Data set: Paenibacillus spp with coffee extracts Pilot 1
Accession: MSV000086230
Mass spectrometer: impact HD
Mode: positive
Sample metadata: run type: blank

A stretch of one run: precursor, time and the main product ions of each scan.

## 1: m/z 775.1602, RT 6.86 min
peak(707.1714, 100) peak(467.0971, 92) peak(708.1713, 72)
peak(541.1183, 69) peak(285.0234, 66) peak(709.1711, 57)
peak(468.0976, 45) peak(542.1196, 41) peak(469.0954, 26)
peak(543.1172, 25) peak(710.1709, 23) peak(729.1534, 21)
peak(730.1533, 18) peak(286.0246, 13) peak(210.9987, 12)
peak(731.1534, 12) peak(359.0465, 11) peak(711.1667, 8)

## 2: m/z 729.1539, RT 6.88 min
peak(685.4373, 100) peak(686.4407, 58) peak(467.0968, 48)
peak(541.1183, 38) peak(285.0233, 24) peak(468.0976, 21)
peak(542.1186, 20) peak(469.0947, 12) peak(687.4446, 12)
peak(543.1162, 12) peak(210.9983, 7) peak(286.0241, 5)
peak(359.0460, 5) peak(729.1517, 4) peak(470.0956, 4)
peak(544.1187, 4) peak(615.1395, 3) peak(136.9715, 3)

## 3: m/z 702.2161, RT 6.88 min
peak(355.0598, 100) peak(299.0481, 51) peak(359.0182, 48)
peak(223.0438, 42) peak(356.0601, 37) peak(284.9953, 35)
peak(225.0245, 21) peak(357.0575, 20) peak(371.0913, 19)
peak(429.0816, 19) peak(341.0070, 17) peak(360.0188, 16)
peak(281.0361, 16) peak(300.0485, 13) peak(266.9833, 11)
peak(361.0173, 11) peak(224.0445, 10) peak(167.0300, 9)

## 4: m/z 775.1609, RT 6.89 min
peak(707.1713, 100) peak(467.0965, 93) peak(708.1719, 78)
peak(541.1183, 70) peak(285.0232, 63) peak(709.1700, 57)
peak(468.0978, 42) peak(542.1198, 40) peak(469.0956, 30)
peak(543.1168, 26) peak(710.1711, 23) peak(729.1520, 20)
peak(730.1528, 18) peak(210.9988, 13) peak(286.0240, 12)
peak(359.0475, 12) peak(731.1516, 11) peak(470.0956, 8)

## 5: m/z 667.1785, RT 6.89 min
peak(359.0179, 100) peak(225.0231, 39) peak(360.0179, 37)
peak(341.0058, 29) peak(239.0763, 28) peak(496.2645, 28)
peak(361.0167, 26) peak(284.9953, 25) peak(167.0301, 25)
peak(355.0586, 25) peak(495.2618, 25) peak(149.0171, 22)
peak(552.3298, 20) peak(299.0472, 19) peak(429.0811, 18)
peak(73.0075, 16) peak(439.1963, 13) peak(147.0383, 12)

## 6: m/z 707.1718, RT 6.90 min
peak(707.1710, 100) peak(357.0577, 4) peak(355.0588, 3)
peak(356.0592, 3) peak(299.0479, 3) peak(223.0441, 2)
peak(361.0176, 2) peak(301.0457, 2) peak(284.9954, 2)
peak(359.0184, 2) peak(300.0488, 2) peak(360.0190, 1)
peak(358.0578, 1) peak(286.9933, 1) peak(225.0264, 1)
peak(224.0448, 1) peak(225.0365, 1) peak(431.0796, 1)

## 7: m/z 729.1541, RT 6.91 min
peak(685.4372, 100) peak(686.4412, 55) peak(467.0966, 37)
peak(541.1183, 28) peak(285.0233, 18) peak(468.0977, 17)
peak(542.1183, 15) peak(687.4440, 11) peak(469.0951, 10)
peak(543.1165, 10) peak(359.0459, 4) peak(210.9980, 4)
peak(286.0244, 4) peak(544.1172, 3) peak(470.0973, 3)
peak(729.1515, 3) peak(615.1378, 2) peak(136.9713, 2)

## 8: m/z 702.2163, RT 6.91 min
peak(355.0595, 100) peak(299.0481, 50) peak(359.0183, 45)
peak(223.0438, 44) peak(356.0602, 38) peak(284.9948, 33)
peak(357.0573, 21) peak(225.0236, 21) peak(429.0817, 20)
peak(371.0913, 19) peak(281.0361, 16) peak(341.0063, 15)
peak(360.0193, 14) peak(300.0489, 14) peak(266.9837, 11)
peak(167.0301, 10) peak(149.0173, 10) peak(361.0164, 9)

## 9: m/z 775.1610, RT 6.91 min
peak(707.1709, 100) peak(467.0972, 93) peak(708.1725, 76)
peak(541.1185, 69) peak(285.0232, 62) peak(709.1694, 55)
peak(468.0975, 46) peak(542.1191, 38) peak(543.1168, 26)
peak(469.0959, 23) peak(710.1711, 23) peak(729.1521, 22)
peak(730.1529, 17) peak(286.0243, 15) peak(359.0465, 13)
peak(210.9985, 13) peak(731.1509, 12) peak(544.1171, 7)

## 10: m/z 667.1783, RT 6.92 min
peak(359.0177, 100) peak(360.0192, 33) peak(496.2658, 28)
peak(495.2609, 25) peak(225.0238, 25) peak(355.0588, 25)
peak(341.0076, 24) peak(284.9945, 22) peak(239.0766, 22)
peak(167.0298, 22) peak(361.0175, 20) peak(149.0178, 19)
peak(429.0826, 17) peak(552.3285, 15) peak(299.0484, 14)
peak(73.0073, 14) peak(440.2019, 12) peak(439.1946, 11)

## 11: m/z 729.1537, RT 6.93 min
peak(685.4375, 100) peak(686.4404, 54) peak(467.0966, 19)
peak(541.1182, 16) peak(687.4427, 11) peak(468.0974, 10)
peak(285.0235, 9) peak(542.1187, 8) peak(543.1168, 5)
peak(469.0961, 5) peak(210.9980, 3) peak(286.0251, 3)
peak(359.0467, 2) peak(688.4453, 2)

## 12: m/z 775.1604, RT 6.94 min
peak(707.1707, 100) peak(467.0961, 97) peak(708.1724, 80)
peak(541.1187, 62) peak(285.0234, 56) peak(709.1689, 56)
peak(542.1192, 38) peak(468.0988, 35) peak(469.0930, 28)
peak(710.1692, 24) peak(543.1182, 23) peak(286.0256, 16)
peak(729.1537, 15) peak(210.9984, 12) peak(730.1567, 11)
peak(731.1542, 10) peak(116.1116, 10) peak(711.1671, 8)

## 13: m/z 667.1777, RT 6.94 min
peak(496.2657, 100) peak(495.2623, 89) peak(359.0193, 56)
peak(439.1967, 52) peak(552.3324, 49) peak(551.3248, 42)
peak(440.2002, 33) peak(608.3934, 33) peak(519.2573, 28)
peak(225.0233, 24) peak(149.0172, 21) peak(341.0090, 21)
peak(360.0190, 20) peak(497.2699, 20) peak(355.0594, 18)
peak(383.1323, 17) peak(664.4503, 16) peak(239.0754, 16)

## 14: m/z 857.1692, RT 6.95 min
peak(707.1695, 100) peak(708.1720, 82) peak(709.1666, 48)
peak(855.0947, 43) peak(854.5915, 39) peak(854.8516, 31)
peak(710.1692, 26) peak(855.3450, 23) peak(195.0658, 18)
peak(285.0255, 13) peak(855.5932, 13) peak(729.1541, 11)
peak(711.1685, 11) peak(467.0972, 11) peak(685.4338, 8)
peak(607.3889, 8) peak(541.1147, 8) peak(551.3309, 8)

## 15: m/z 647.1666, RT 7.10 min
peak(647.1666, 100) peak(357.0574, 21) peak(237.0606, 16)
peak(239.0629, 11) peak(355.0582, 11) peak(361.0141, 9)
peak(356.0598, 8) peak(299.0470, 7) peak(300.0480, 7)
peak(238.0611, 6) peak(301.0452, 6) peak(358.0596, 6)
peak(284.9954, 6) peak(214.9478, 5) peak(286.9903, 5)
peak(225.0265, 5) peak(223.0443, 4) peak(285.9953, 4)

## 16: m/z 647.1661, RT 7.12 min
peak(647.1655, 100) peak(357.0576, 14) peak(237.0598, 9)
peak(355.0616, 6) peak(239.0595, 6) peak(356.0587, 6)
peak(286.9908, 6) peak(284.9945, 5) peak(238.0591, 5)
peak(300.0488, 4) peak(299.0480, 4) peak(301.0453, 4)
peak(361.0155, 4) peak(225.0366, 3) peak(359.0192, 3)
peak(358.0611, 3) peak(104.9593, 3) peak(223.0460, 3)

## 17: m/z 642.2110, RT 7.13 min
peak(355.0587, 100) peak(237.0611, 96) peak(299.0477, 58)
peak(284.9946, 48) peak(356.0604, 45) peak(359.0193, 31)
peak(357.0564, 23) peak(281.0362, 23) peak(223.0449, 17)
peak(225.0252, 15) peak(300.0477, 15) peak(239.0723, 14)
peak(285.9944, 14) peak(238.0616, 13) peak(371.0916, 12)
peak(360.0186, 10) peak(341.0111, 10) peak(640.4393, 10)

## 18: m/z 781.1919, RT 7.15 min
peak(781.1915, 100) peak(355.0600, 4) peak(357.0576, 4)
peak(356.0588, 3) peak(299.0473, 3) peak(359.0196, 2)
peak(284.9951, 2) peak(116.1111, 2) peak(361.0160, 2)
peak(223.0448, 2) peak(360.0197, 1) peak(647.1677, 1)
peak(431.0788, 1) peak(358.0605, 1) peak(301.0475, 1)
peak(300.0475, 1) peak(372.0936, 1) peak(373.0904, 1)

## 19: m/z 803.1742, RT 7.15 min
peak(541.1179, 100) peak(467.0968, 74) peak(359.0468, 57)
peak(542.1190, 52) peak(543.1181, 33) peak(468.0979, 30)
peak(469.0944, 18) peak(360.0481, 17) peak(285.0231, 16)
peak(544.1172, 12) peak(361.0449, 10) peak(615.1406, 6)
peak(136.9718, 6) peak(210.9982, 5) peak(470.0925, 4)
peak(286.0238, 4) peak(616.1426, 4) peak(545.1133, 3)

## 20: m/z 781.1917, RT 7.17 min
peak(781.1904, 100) peak(355.0586, 5) peak(357.0572, 4)
peak(356.0592, 3) peak(299.0482, 3) peak(359.0186, 2)
peak(361.0150, 2) peak(284.9953, 2) peak(223.0432, 2)
peak(301.0447, 2) peak(360.0178, 2) peak(431.0787, 1)
peak(300.0496, 1) peak(373.0888, 1) peak(358.0573, 1)
peak(286.9924, 1) peak(225.0258, 1) peak(371.0928, 1)

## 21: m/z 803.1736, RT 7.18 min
peak(541.1174, 100) peak(467.0961, 74) peak(359.0465, 56)
peak(542.1181, 52) peak(543.1155, 36) peak(468.0972, 34)
peak(469.0955, 21) peak(285.0233, 18) peak(360.0465, 18)
peak(544.1171, 11) peak(361.0442, 9) peak(136.9712, 7)
peak(615.1383, 7) peak(470.0940, 6) peak(210.9989, 5)
peak(616.1378, 5) peak(545.1144, 4) peak(286.0233, 4)

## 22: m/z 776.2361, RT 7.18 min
peak(355.0586, 100) peak(299.0479, 50) peak(359.0183, 39)
peak(356.0596, 36) peak(223.0438, 32) peak(284.9951, 28)
peak(371.0912, 26) peak(357.0568, 25) peak(429.0805, 23)
peak(281.0353, 15) peak(225.0249, 14) peak(360.0188, 14)
peak(300.0486, 13) peak(341.0063, 13) peak(372.0922, 11)
peak(149.0176, 11) peak(167.0305, 10) peak(430.0820, 9)

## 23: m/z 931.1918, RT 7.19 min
peak(781.1906, 100) peak(782.1922, 78) peak(783.1890, 63)
peak(784.1899, 26) peak(541.1178, 23) peak(359.0469, 21)
peak(467.0954, 21) peak(542.1151, 12) peak(803.1708, 10)
peak(785.1870, 10) peak(468.0949, 9) peak(804.1732, 9)
peak(543.1148, 9) peak(469.0950, 7) peak(360.0480, 6)
peak(285.0222, 6) peak(805.1702, 5) peak(786.1946, 4)

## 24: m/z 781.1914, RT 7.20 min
peak(781.1914, 100) peak(355.0594, 6) peak(357.0580, 6)
peak(356.0598, 5) peak(299.0478, 4) peak(223.0444, 3)
peak(359.0182, 3) peak(301.0473, 3) peak(284.9950, 3)
peak(361.0166, 2) peak(300.0493, 2) peak(373.0883, 2)
peak(360.0186, 2) peak(358.0586, 2) peak(225.0251, 2)
peak(371.0902, 2) peak(286.9920, 1) peak(281.0360, 1)

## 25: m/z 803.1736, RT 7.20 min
peak(541.1183, 100) peak(467.0965, 76) peak(359.0463, 55)
peak(542.1188, 51) peak(543.1172, 37) peak(468.0976, 33)
peak(469.0952, 21) peak(360.0475, 18) peak(285.0234, 17)
peak(544.1170, 11) peak(361.0450, 9) peak(615.1393, 7)
peak(470.0956, 5) peak(136.9715, 5) peak(616.1400, 5)
peak(286.0246, 5) peak(210.9985, 4) peak(617.1398, 3)

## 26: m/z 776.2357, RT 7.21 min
peak(355.0592, 100) peak(299.0480, 47) peak(359.0187, 37)
peak(356.0596, 35) peak(223.0437, 28) peak(371.0912, 27)
peak(284.9945, 25) peak(357.0573, 22) peak(429.0821, 19)
peak(281.0354, 14) peak(225.0238, 14) peak(360.0185, 14)
peak(300.0483, 14) peak(341.0073, 12) peak(372.0916, 10)
peak(430.0826, 10) peak(149.0179, 9) peak(167.0305, 9)

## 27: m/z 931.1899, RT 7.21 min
peak(781.1918, 100) peak(782.1921, 68) peak(783.1899, 62)
peak(784.1913, 26) peak(541.1188, 20) peak(359.0464, 17)
peak(467.0973, 16) peak(542.1203, 11) peak(785.1872, 8)
peak(543.1182, 8) peak(803.1708, 7) peak(468.0970, 7)
peak(804.1711, 5) peak(360.0498, 5) peak(285.0233, 5)
peak(469.0952, 5) peak(805.1740, 5) peak(361.0454, 3)

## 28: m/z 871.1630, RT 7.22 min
peak(541.1175, 100) peak(467.0963, 77) peak(359.0467, 70)
peak(542.1187, 42) peak(468.0977, 36) peak(543.1150, 30)
peak(783.1932, 29) peak(360.0475, 23) peak(285.0234, 22)
peak(469.0936, 22) peak(784.1909, 16) peak(361.0455, 15)
peak(804.1760, 14) peak(803.1736, 14) peak(782.1886, 13)
peak(869.3513, 10) peak(785.1903, 9) peak(805.1706, 8)

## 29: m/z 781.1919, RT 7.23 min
peak(781.1915, 100) peak(355.0600, 6) peak(357.0578, 5)
peak(356.0598, 5) peak(299.0481, 4) peak(223.0439, 3)
peak(359.0178, 2) peak(361.0165, 2) peak(300.0491, 2)
peak(301.0457, 2) peak(284.9950, 2) peak(360.0192, 2)
peak(358.0577, 2) peak(431.0803, 1) peak(281.0363, 1)
peak(285.9950, 1) peak(373.0885, 1) peak(371.0912, 1)

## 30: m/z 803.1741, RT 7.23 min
peak(541.1182, 100) peak(467.0967, 74) peak(359.0464, 54)
peak(542.1187, 53) peak(543.1171, 34) peak(468.0975, 33)
peak(469.0949, 21) peak(285.0230, 16) peak(360.0475, 16)
peak(544.1161, 11) peak(361.0450, 9) peak(615.1387, 7)
peak(136.9712, 6) peak(470.0954, 6) peak(616.1396, 5)
peak(210.9989, 5) peak(545.1143, 4) peak(286.0242, 4)

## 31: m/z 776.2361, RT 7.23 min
peak(355.0597, 100) peak(299.0479, 47) peak(359.0185, 38)
peak(356.0600, 36) peak(223.0439, 31) peak(284.9945, 28)
peak(371.0910, 24) peak(357.0571, 21) peak(429.0815, 19)
peak(281.0355, 14) peak(360.0197, 14) peak(225.0240, 14)
peak(341.0072, 13) peak(300.0483, 12) peak(430.0824, 9)
peak(372.0916, 9) peak(149.0174, 8) peak(297.0676, 8)

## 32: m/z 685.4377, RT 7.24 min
peak(685.4376, 100) peak(519.2596, 1)

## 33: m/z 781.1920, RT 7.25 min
peak(781.1915, 100) peak(355.0596, 7) peak(357.0576, 6)
peak(356.0608, 5) peak(299.0492, 5) peak(223.0441, 3)
peak(284.9950, 3) peak(359.0189, 3) peak(361.0161, 2)
peak(300.0501, 2) peak(360.0197, 2) peak(301.0459, 2)
peak(373.0878, 2) peak(286.9935, 2) peak(358.0586, 1)
peak(431.0810, 1) peak(224.0439, 1) peak(285.9960, 1)

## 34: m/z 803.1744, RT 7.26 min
peak(541.1183, 100) peak(467.0967, 72) peak(359.0467, 55)
peak(542.1188, 52) peak(543.1165, 35) peak(468.0977, 35)
peak(469.0955, 21) peak(285.0232, 17) peak(360.0473, 17)
peak(544.1168, 11) peak(361.0444, 9) peak(615.1390, 7)
peak(470.0946, 7) peak(136.9717, 6) peak(210.9983, 5)
peak(616.1390, 4) peak(286.0243, 4) peak(545.1136, 3)

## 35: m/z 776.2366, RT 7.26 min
peak(355.0596, 100) peak(299.0480, 48) peak(359.0185, 39)
peak(356.0601, 37) peak(223.0435, 30) peak(371.0917, 25)
peak(284.9951, 25) peak(357.0580, 19) peak(429.0818, 18)
peak(281.0361, 16) peak(341.0064, 13) peak(225.0240, 13)
peak(300.0494, 12) peak(360.0188, 12) peak(372.0921, 11)
peak(167.0302, 9) peak(430.0833, 9) peak(297.0686, 8)

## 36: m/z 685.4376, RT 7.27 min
peak(685.4373, 100) peak(519.2570, 1)

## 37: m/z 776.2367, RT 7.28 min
peak(355.0595, 100) peak(299.0484, 50) peak(359.0187, 44)
peak(356.0599, 37) peak(223.0440, 31) peak(284.9949, 31)
peak(357.0574, 23) peak(371.0917, 20) peak(429.0815, 19)
peak(300.0491, 16) peak(225.0246, 15) peak(360.0187, 15)
peak(281.0361, 14) peak(341.0070, 13) peak(167.0303, 10)
peak(149.0178, 9) peak(430.0814, 9) peak(361.0170, 9)

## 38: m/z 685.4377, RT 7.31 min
peak(685.4374, 100) peak(359.0194, 1) peak(225.0222, 1)
peak(519.2655, 1) peak(355.0607, 1) peak(239.0752, 1)

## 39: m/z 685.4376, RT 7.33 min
peak(685.4374, 100) peak(359.0182, 1) peak(360.0197, 1)
peak(519.2584, 1)

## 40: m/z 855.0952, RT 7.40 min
peak(855.0917, 100) peak(721.1854, 30) peak(722.1917, 19)
peak(840.5770, 17) peak(723.1893, 17) peak(851.8340, 16)
peak(840.3314, 15) peak(851.5895, 13) peak(841.0773, 10)
peak(840.8334, 9) peak(512.6703, 9) peak(826.0826, 9)
peak(254.9626, 8) peak(699.0718, 8) peak(840.0806, 8)
peak(784.1938, 7) peak(851.3472, 7) peak(812.5447, 7)

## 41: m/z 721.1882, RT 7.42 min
peak(685.4385, 100) peak(721.1872, 81) peak(357.0582, 8)
peak(237.0602, 6) peak(686.4435, 5) peak(356.0604, 4)
peak(361.0127, 3) peak(239.0578, 3) peak(355.0633, 3)
peak(431.0782, 3) peak(360.0218, 3) peak(299.0497, 3)
peak(284.9943, 3) peak(238.0646, 3) peak(519.2601, 3)
peak(300.0510, 2) peak(228.9640, 2) peak(432.0829, 2)

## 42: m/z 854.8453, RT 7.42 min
peak(854.8427, 100) peak(721.1870, 68) peak(722.1827, 29)
peak(723.1880, 23) peak(840.3321, 19) peak(840.5877, 16)
peak(837.0904, 15) peak(851.5944, 14) peak(840.0867, 13)
peak(825.8169, 12) peak(851.8401, 10) peak(670.4557, 10)
peak(811.5558, 9) peak(473.9713, 9) peak(783.1888, 8)
peak(724.2023, 8) peak(409.2610, 8) peak(784.1942, 8)

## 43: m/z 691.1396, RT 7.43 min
peak(691.1392, 100) peak(687.4448, 12) peak(688.4446, 11)
peak(172.9548, 2) peak(104.9588, 2) peak(223.0422, 2)
peak(301.0439, 2) peak(689.4554, 2) peak(225.0377, 1)
peak(186.9711, 1) peak(689.5807, 1) peak(355.0579, 1)
peak(240.9529, 1) peak(254.9645, 1) peak(356.0614, 1)
peak(358.0605, 1) peak(357.0517, 1) peak(176.0428, 1)

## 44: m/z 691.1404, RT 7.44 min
peak(691.1400, 100) peak(687.4448, 12) peak(688.4482, 6)
peak(357.0556, 3) peak(300.0518, 2) peak(355.0576, 2)
peak(223.0446, 2) peak(689.1675, 2) peak(225.0331, 2)
peak(356.0590, 2) peak(301.0484, 2) peak(104.9588, 1)
peak(361.0167, 1) peak(228.9635, 1) peak(299.0483, 1)
peak(90.9406, 1) peak(226.0227, 1) peak(519.2557, 1)

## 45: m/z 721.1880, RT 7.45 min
peak(685.4370, 100) peak(721.1864, 83) peak(237.0603, 10)
peak(357.0563, 8) peak(686.4426, 7) peak(356.0612, 6)
peak(355.0610, 6) peak(238.0610, 6) peak(431.0804, 5)
peak(359.0181, 5) peak(299.0489, 5) peak(284.9953, 4)
peak(239.0596, 4) peak(361.0193, 3) peak(373.0918, 3)
peak(519.2602, 3) peak(73.0076, 3) peak(225.0226, 3)

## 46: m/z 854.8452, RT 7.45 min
peak(721.1878, 100) peak(854.8473, 86) peak(722.1871, 41)
peak(723.1873, 28) peak(840.3361, 18) peak(840.5855, 18)
peak(724.1849, 16) peak(851.5905, 13) peak(851.8421, 10)
peak(825.8193, 9) peak(840.0846, 9) peak(851.3413, 9)
peak(836.8344, 7) peak(254.9620, 6) peak(641.4313, 6)
peak(707.1736, 6) peak(851.2507, 5) peak(811.5552, 5)

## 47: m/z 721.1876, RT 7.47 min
peak(721.1866, 100) peak(685.4360, 64) peak(237.0612, 8)
peak(357.0589, 6) peak(299.0489, 5) peak(356.0591, 5)
peak(355.0582, 5) peak(361.0202, 4) peak(238.0614, 4)
peak(239.0570, 4) peak(359.0192, 4) peak(686.4415, 4)
peak(360.0204, 3) peak(358.0531, 3) peak(301.0437, 3)
peak(431.0795, 3) peak(223.0443, 2) peak(286.9949, 2)

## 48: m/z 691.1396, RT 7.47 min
peak(691.1396, 100) peak(687.4456, 13) peak(688.4452, 11)
peak(299.0437, 3) peak(223.0415, 2) peak(240.9494, 2)
peak(357.0567, 2) peak(228.9632, 2) peak(104.9593, 1)
peak(297.0702, 1) peak(358.0556, 1) peak(254.9668, 1)
peak(689.4551, 1) peak(300.0474, 1) peak(214.9481, 1)
peak(225.0261, 1) peak(356.0650, 1) peak(689.1638, 1)

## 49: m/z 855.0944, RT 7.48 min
peak(721.1859, 100) peak(722.1869, 73) peak(855.0951, 72)
peak(723.1844, 39) peak(357.0600, 11) peak(356.0580, 11)
peak(355.0608, 11) peak(840.3367, 10) peak(840.5775, 9)
peak(724.1839, 9) peak(371.0926, 8) peak(223.0412, 7)
peak(435.2860, 6) peak(840.0876, 6) peak(493.3184, 6)
peak(299.0425, 5) peak(851.5894, 5) peak(837.0811, 5)

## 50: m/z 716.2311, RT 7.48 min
peak(355.0584, 100) peak(237.0603, 69) peak(359.0179, 56)
peak(299.0475, 43) peak(356.0596, 36) peak(284.9941, 29)
peak(429.0809, 28) peak(357.0566, 24) peak(238.0615, 22)
peak(341.0064, 19) peak(371.0912, 18) peak(225.0238, 18)
peak(223.0447, 17) peak(430.0844, 15) peak(360.0165, 13)
peak(300.0491, 12) peak(281.0367, 12) peak(431.0775, 11)

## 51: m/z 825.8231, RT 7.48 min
peak(825.8214, 100) peak(686.4385, 45) peak(811.3115, 14)
peak(240.9495, 12) peak(685.4364, 11) peak(687.4647, 10)
peak(473.9745, 9) peak(811.8132, 8) peak(823.5529, 7)
peak(811.5579, 7) peak(670.4483, 7) peak(519.2578, 7)
peak(541.1191, 6) peak(226.9267, 6) peak(493.3257, 6)
peak(554.3864, 6) peak(824.3039, 6) peak(438.2820, 6)

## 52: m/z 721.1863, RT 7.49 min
peak(721.1862, 100) peak(685.4389, 69) peak(237.0605, 13)
peak(357.0575, 11) peak(355.0587, 10) peak(356.0596, 9)
peak(361.0184, 7) peak(238.0619, 5) peak(299.0475, 5)
peak(239.0601, 5) peak(301.0456, 5) peak(686.4380, 5)
peak(359.0178, 4) peak(300.0461, 4) peak(431.0763, 4)
peak(360.0176, 4) peak(284.9964, 3) peak(225.0385, 3)

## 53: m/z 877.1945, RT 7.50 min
peak(541.1180, 100) peak(542.1190, 51) peak(467.0971, 39)
peak(543.1166, 35) peak(359.0466, 31) peak(433.0693, 28)
peak(468.0971, 16) peak(615.1393, 12) peak(434.0688, 12)
peak(544.1167, 12) peak(469.0956, 11) peak(360.0465, 8)
peak(616.1421, 8) peak(435.0672, 7) peak(617.1393, 5)
peak(361.0450, 5) peak(210.9984, 4) peak(136.9706, 4)

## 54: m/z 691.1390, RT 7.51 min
peak(691.1406, 100) peak(687.4435, 57) peak(688.4440, 38)
peak(689.4485, 12) peak(186.9684, 9) peak(240.9464, 8)
peak(158.9393, 6) peak(254.9682, 6) peak(519.2612, 6)
peak(214.9472, 6) peak(359.0226, 5) peak(175.0094, 5)
peak(299.0493, 4) peak(90.9388, 4) peak(356.0620, 4)
peak(357.0603, 4) peak(225.0325, 4) peak(688.9281, 4)

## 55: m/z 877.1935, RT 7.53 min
peak(541.1183, 100) peak(542.1187, 51) peak(467.0961, 37)
peak(543.1167, 35) peak(433.0688, 30) peak(359.0468, 29)
peak(468.0971, 17) peak(544.1171, 11) peak(469.0946, 11)
peak(615.1384, 10) peak(360.0472, 10) peak(434.0698, 10)
peak(616.1395, 7) peak(435.0668, 6) peak(361.0444, 5)
peak(210.9986, 5) peak(617.1401, 5) peak(285.0220, 4)

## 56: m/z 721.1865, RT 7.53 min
peak(685.4360, 100) peak(721.1872, 64) peak(237.0583, 9)
peak(239.0584, 9) peak(686.4398, 9) peak(357.0567, 8)
peak(361.0163, 6) peak(356.0585, 5) peak(359.0174, 5)
peak(238.0638, 5) peak(355.0588, 4) peak(284.9966, 4)
peak(519.2568, 4) peak(360.0170, 4) peak(358.0556, 4)
peak(301.0485, 4) peak(299.0446, 3) peak(429.0778, 3)

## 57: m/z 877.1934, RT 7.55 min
peak(541.1177, 100) peak(542.1186, 51) peak(467.0959, 38)
peak(543.1163, 34) peak(359.0465, 31) peak(433.0679, 28)
peak(468.0972, 16) peak(434.0695, 11) peak(544.1160, 11)
peak(615.1376, 10) peak(469.0937, 10) peak(360.0469, 9)
peak(616.1393, 7) peak(435.0668, 6) peak(210.9983, 5)
peak(617.1375, 5) peak(361.0436, 5) peak(136.9711, 4)

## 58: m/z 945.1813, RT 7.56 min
peak(541.1179, 100) peak(542.1184, 47) peak(467.0959, 45)
peak(433.0698, 38) peak(359.0458, 35) peak(543.1168, 31)
peak(468.0951, 21) peak(360.0455, 14) peak(434.0696, 13)
peak(615.1380, 13) peak(469.0937, 12) peak(544.1144, 11)
peak(435.0697, 10) peak(857.2114, 9) peak(616.1405, 6)
peak(361.0436, 5) peak(455.0521, 5) peak(858.2077, 5)

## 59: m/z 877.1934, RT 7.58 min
peak(541.1179, 100) peak(542.1184, 50) peak(467.0965, 38)
peak(543.1166, 34) peak(359.0460, 29) peak(433.0683, 27)
peak(468.0973, 16) peak(615.1395, 11) peak(469.0943, 11)
peak(544.1163, 11) peak(434.0688, 10) peak(360.0466, 8)
peak(435.0659, 6) peak(616.1398, 6) peak(210.9984, 5)
peak(617.1365, 4) peak(361.0441, 4) peak(136.9714, 4)

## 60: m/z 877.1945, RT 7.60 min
peak(541.1183, 100) peak(542.1191, 51) peak(467.0970, 37)
peak(543.1170, 34) peak(359.0468, 30) peak(433.0689, 28)
peak(468.0977, 16) peak(615.1395, 12) peak(544.1181, 11)
peak(469.0957, 10) peak(434.0697, 9) peak(360.0478, 8)
peak(616.1401, 7) peak(435.0675, 6) peak(210.9987, 5)
peak(617.1385, 5) peak(361.0452, 5) peak(285.0229, 4)

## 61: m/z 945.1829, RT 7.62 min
peak(541.1184, 100) peak(542.1190, 48) peak(467.0968, 45)
peak(359.0467, 40) peak(433.0681, 38) peak(543.1166, 34)
peak(468.0978, 22) peak(434.0701, 14) peak(360.0470, 13)
peak(469.0947, 12) peak(435.0668, 12) peak(615.1379, 10)
peak(544.1175, 10) peak(857.2114, 9) peak(361.0449, 7)
peak(616.1381, 7) peak(856.2132, 5) peak(617.1389, 5)

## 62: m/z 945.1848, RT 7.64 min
peak(541.1194, 100) peak(542.1199, 53) peak(467.0984, 53)
peak(433.0708, 38) peak(543.1174, 37) peak(359.0480, 33)
peak(468.0971, 21) peak(434.0695, 14) peak(544.1207, 14)
peak(469.0960, 13) peak(615.1407, 11) peak(857.2153, 9)
peak(435.0680, 8) peak(616.1371, 8) peak(360.0463, 8)
peak(455.0543, 7) peak(858.2100, 7) peak(361.0429, 6)

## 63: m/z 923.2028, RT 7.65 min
peak(541.1193, 100) peak(855.2136, 58) peak(542.1194, 54)
peak(856.2136, 50) peak(857.2133, 45) peak(359.0471, 40)
peak(433.0698, 37) peak(467.0977, 35) peak(543.1183, 34)
peak(858.2111, 19) peak(468.0985, 14) peak(615.1397, 12)
peak(434.0707, 12) peak(544.1188, 11) peak(360.0468, 10)
peak(859.2076, 9) peak(469.0949, 8) peak(435.0674, 8)

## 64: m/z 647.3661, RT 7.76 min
peak(647.3651, 100) peak(172.9553, 3) peak(254.9667, 2)
peak(608.4254, 2) peak(186.9728, 2) peak(214.9475, 2)
peak(176.9892, 2) peak(104.9600, 1) peak(176.0434, 1)
peak(158.9371, 1) peak(609.4211, 1) peak(645.5119, 1)
peak(90.9385, 1) peak(200.9294, 1) peak(226.9306, 1)

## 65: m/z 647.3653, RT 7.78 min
peak(647.3647, 100) peak(608.4221, 9) peak(186.9749, 3)
peak(172.9567, 3) peak(609.4279, 2) peak(104.9585, 2)
peak(176.0406, 1) peak(268.9784, 1) peak(214.9440, 1)
peak(200.9326, 1) peak(228.9657, 1) peak(610.4339, 1)
peak(64.9353, 1) peak(240.9590, 1)

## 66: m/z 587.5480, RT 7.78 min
peak(587.5481, 100) peak(519.2560, 18) peak(520.2635, 6)
peak(585.5303, 3) peak(172.9551, 3) peak(186.9721, 3)
peak(176.0411, 2) peak(104.9582, 2) peak(521.2621, 2)
peak(90.9409, 1) peak(585.4481, 1) peak(237.0921, 1)
peak(184.8682, 1) peak(268.9841, 1) peak(214.9450, 1)
peak(200.9291, 1) peak(166.9795, 1)

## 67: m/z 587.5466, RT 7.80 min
peak(587.5472, 100) peak(519.2568, 17) peak(520.2597, 6)
peak(585.5317, 2) peak(104.9596, 1) peak(521.2628, 1)
peak(186.9723, 1) peak(172.9568, 1) peak(90.9437, 1)
peak(585.4373, 1) peak(176.9882, 1) peak(371.1593, 1)
peak(128.9289, 1) peak(268.9834, 1)

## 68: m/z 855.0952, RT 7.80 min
peak(855.0967, 100) peak(840.5800, 15) peak(840.8333, 11)
peak(840.3282, 9) peak(851.5803, 8) peak(840.0797, 8)
peak(851.3396, 7) peak(837.0873, 6) peak(852.0872, 6)
peak(841.0846, 6) peak(380.2342, 5) peak(844.5743, 5)
peak(826.0654, 5) peak(853.4900, 5) peak(851.8414, 5)
peak(409.2578, 5) peak(454.9576, 5) peak(836.5876, 5)

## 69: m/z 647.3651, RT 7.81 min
peak(647.3639, 100) peak(608.4224, 33) peak(609.4252, 12)
peak(172.9558, 7) peak(176.0425, 6) peak(186.9726, 5)
peak(240.9489, 5) peak(254.9643, 5) peak(214.9463, 4)
peak(645.4766, 4) peak(158.9379, 3) peak(104.9585, 3)
peak(644.6063, 3) peak(585.5419, 3) peak(645.5363, 3)
peak(610.4221, 3) peak(228.9636, 3) peak(499.3743, 3)

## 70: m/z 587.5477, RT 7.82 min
peak(587.5463, 100) peak(519.2570, 13) peak(520.2623, 5)
peak(585.5298, 2) peak(186.9709, 1) peak(176.0403, 1)
peak(172.9556, 1) peak(104.9583, 1) peak(175.0100, 1)
peak(521.2715, 1) peak(585.4388, 1) peak(158.9376, 1)

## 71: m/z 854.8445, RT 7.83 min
peak(854.8444, 100) peak(840.3312, 12) peak(840.8332, 10)
peak(840.5886, 10) peak(851.5874, 9) peak(851.8382, 8)
peak(840.0815, 8) peak(254.9644, 6) peak(795.2042, 6)
peak(826.0815, 5) peak(796.2094, 5) peak(836.8235, 5)
peak(852.0906, 5) peak(784.2026, 5) peak(797.2109, 5)
peak(851.3312, 5) peak(811.5582, 5) peak(853.2646, 4)

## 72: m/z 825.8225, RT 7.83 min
peak(825.8212, 100) peak(686.4365, 23) peak(823.5553, 9)
peak(685.4350, 8) peak(811.8180, 8) peak(687.4455, 7)
peak(172.9547, 6) peak(228.9627, 5) peak(641.4266, 5)
peak(214.9468, 5) peak(240.9482, 5) peak(473.9718, 5)
peak(612.9125, 5) peak(822.5817, 4) peak(254.9684, 4)
peak(512.6743, 4) peak(497.3253, 4) peak(409.2614, 4)

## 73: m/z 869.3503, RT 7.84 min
peak(855.0953, 100) peak(869.3522, 99) peak(854.8422, 85)
peak(825.8230, 71) peak(855.3426, 67) peak(826.0780, 64)
peak(854.5947, 61) peak(798.2045, 52) peak(826.3205, 51)
peak(855.5969, 31) peak(825.5712, 26) peak(866.0975, 25)
peak(865.8472, 20) peak(799.1981, 19) peak(851.3454, 18)
peak(826.5736, 17) peak(134.9922, 17) peak(713.1193, 16)

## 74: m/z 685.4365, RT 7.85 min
peak(685.4361, 100) peak(519.2515, 1) peak(647.3677, 1)
